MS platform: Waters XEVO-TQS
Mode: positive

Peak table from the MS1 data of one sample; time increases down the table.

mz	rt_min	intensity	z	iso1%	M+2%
362.985	1.58	8.0e6	-	-	-
759.049	1.58	7.7e6	-	-	-
535.927	1.58	7.5e6	-	-	-
402.220	1.63	1.5e7	-	-	-
136.855	1.63	1.3e7	-	-	-
136.919	1.63	1.3e7	-	-	-
137.047	1.63	1.3e7	-	-	-
137.175	1.63	1.1e7	-	-	-
136.791	1.63	1.1e7	-	-	-
137.111	1.63	1.1e7	-	-	-
268.449	1.63	1.1e7	-	-	-
570.746	1.63	9.2e6	-	-	-
335.015	1.63	7.5e6	-	-	-
267.873	1.69	1.5e7	-	-	-
267.809	1.69	1.4e7	-	-	-
487.923	1.69	1.3e7	-	-	-
334.695	1.69	1.1e7	-	-	-
335.207	1.69	8.2e6	-	-	-
362.857	1.69	7.7e6	-	-	-
709.637	1.69	7.5e6	-	-	-
570.426	1.74	1.5e7	-	-	-
401.900	1.74	1.4e7	-	-	-
516.597	1.74	1.3e7	-	-	-
460.529	1.74	1.3e7	-	-	-
325.862	1.74	1.2e7	-	-	-
402.476	1.74	9.6e6	-	-	-
570.938	1.74	9.2e6	-	-	-
570.106	1.79	1.5e7	-	-	-
326.054	1.79	1.2e7	-	-	-
389.163	1.79	1.0e7	-	-	-
267.681	1.79	1.0e7	-	-	-
460.593	1.79	9.1e6	-	-	-
430.190	1.79	8.7e6	-	-	-
541.879	1.79	8.7e6	-	-	-
571.450	1.79	7.2e6	-	-	-
267.745	1.85	1.3e7	-	-	-
488.371	1.85	1.3e7	-	-	-
326.374	1.85	1.2e7	-	-	-
542.135	1.85	1.1e7	-	-	-
305.572	1.85	9.3e6	-	-	-
430.126	1.85	9.3e6	-	-	-
334.887	1.85	8.2e6	-	-	-
488.563	1.85	8.0e6	-	-	-
335.271	1.85	7.5e6	-	-	-
326.246	1.90	1.4e7	-	-	-
387.627	1.90	1.2e7	-	-	-
570.682	1.90	1.0e7	-	-	-
516.725	1.90	8.1e6	-	-	-
709.573	1.90	8.0e6	-	-	-
584.123	1.90	6.7e6	-	-	-
305.508	1.95	1.5e7	-	-	-
325.798	2.00	9.9e6	-	-	-
710.213	2.00	8.4e6	-	-	-
429.870	2.00	6.5e6	-	-	-
487.795	2.06	1.5e7	-	-	-
570.874	2.06	9.0e6	-	-	-
335.143	2.06	8.6e6	-	-	-
490.163	2.06	8.5e6	-	-	-
710.149	2.11	7.4e6	-	-	-
181.211	2.11	6.7e6	-	-	-
710.085	2.21	8.7e6	-	-	-
621.886	2.21	7.8e6	-	-	-
665.793	2.21	6.8e6	-	-	-
709.701	2.27	9.1e6	-	-	-
577.658	2.27	8.2e6	-	-	-
533.751	2.32	1.1e7	-	-	-
665.985	2.32	1.1e7	-	-	-
577.978	2.32	1.1e7	-	-	-
621.950	2.32	1.0e7	-	-	-
577.786	2.32	1.0e7	-	-	-
533.687	2.32	1.0e7	-	-	-
534.135	2.32	9.7e6	-	-	-
709.893	2.32	9.4e6	-	-	-
621.758	2.32	9.1e6	-	-	-
622.142	2.32	9.0e6	-	-	-
534.199	2.32	8.8e6	-	-	-
533.815	2.32	8.7e6	-	-	-
489.971	2.32	8.3e6	-	-	-
622.270	2.32	8.2e6	-	-	-
665.857	2.32	7.9e6	-	-	-
666.113	2.32	7.9e6	-	-	-
666.177	2.32	7.7e6	-	-	-
489.779	2.32	7.4e6	-	-	-
117.909	2.58	1.6e7	-	-	-
118.165	2.58	1.5e7	-	-	-
117.781	2.58	1.4e7	-	-	-
117.845	2.58	1.4e7	-	-	-
118.037	2.58	1.3e7	-	-	-
118.293	2.58	1.1e7	-	-	-
117.717	2.58	1.1e7	-	-	-
759.305	2.69	1.5e7	-	-	-
760.329	2.69	1.2e7	-	-	-
760.457	2.69	9.1e6	-	-	-
759.241	2.74	1.5e7	-	-	-
759.689	2.74	1.5e7	-	-	-
759.625	2.74	1.5e7	-	-	-
759.369	2.74	1.4e7	-	-	-
759.497	2.74	1.4e7	-	-	-
760.009	2.74	1.3e7	-	-	-
831.631	2.74	1.3e7	-	-	-
